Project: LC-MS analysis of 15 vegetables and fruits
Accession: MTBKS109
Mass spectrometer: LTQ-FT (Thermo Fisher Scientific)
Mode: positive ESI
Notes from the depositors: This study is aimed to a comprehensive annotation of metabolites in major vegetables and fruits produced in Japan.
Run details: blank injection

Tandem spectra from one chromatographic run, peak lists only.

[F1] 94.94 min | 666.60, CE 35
285.17 14 / 311.30 31 / 312.83 15 / 597.81 16 / 619.32 31 / 623.58 17 / 632.41 18 / 649.00 14 / 650.43 100 / 651.27 41

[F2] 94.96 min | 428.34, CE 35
170.81 10 / 209.30 13 / 299.23 9 / 340.08 12 / 379.32 30 / 386.98 33 / 405.22 10 / 410.21 100 / 411.25 27 / 428.50 11

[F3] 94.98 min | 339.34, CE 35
108.81 5 / 199.15 8 / 227.05 6 / 245.26 5 / 269.15 6 / 283.25 14 / 303.33 7 / 304.30 85 / 321.18 46 / 322.24 100

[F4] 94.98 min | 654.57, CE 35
215.12 6 / 369.32 11 / 383.43 9 / 384.29 6 / 389.45 9 / 390.28 6 / 605.61 7 / 613.53 6 / 635.91 18 / 636.53 100

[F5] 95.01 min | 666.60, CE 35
311.23 38 / 325.11 29 / 559.64 17 / 560.97 20 / 614.78 30 / 619.31 48 / 622.71 38 / 633.07 49 / 650.39 100 / 651.32 79

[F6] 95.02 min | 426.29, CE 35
339.28 15 / 355.40 16 / 362.11 12 / 367.25 11 / 377.05 18 / 395.13 12 / 397.67 14 / 407.70 62 / 408.37 100 / 417.33 11

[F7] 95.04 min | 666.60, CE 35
351.35 11 / 552.49 14 / 567.66 13 / 610.30 14 / 619.52 32 / 622.52 21 / 623.17 22 / 633.14 17 / 650.45 100 / 651.38 22

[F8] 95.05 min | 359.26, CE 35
247.16 5 / 251.14 31 / 253.14 4 / 265.25 11 / 315.12 5 / 341.18 100

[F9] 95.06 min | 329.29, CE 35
255.02 6 / 283.28 13 / 293.25 5 / 297.23 6 / 311.21 100

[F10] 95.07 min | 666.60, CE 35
278.39 16 / 311.41 15 / 478.28 15 / 508.21 15 / 548.41 19 / 606.52 20 / 617.54 23 / 624.75 15 / 631.31 25 / 648.22 100

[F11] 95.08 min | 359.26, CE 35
247.35 4 / 251.24 30 / 265.22 25 / 271.15 5 / 317.90 8 / 341.22 100

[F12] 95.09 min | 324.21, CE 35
268.15 100
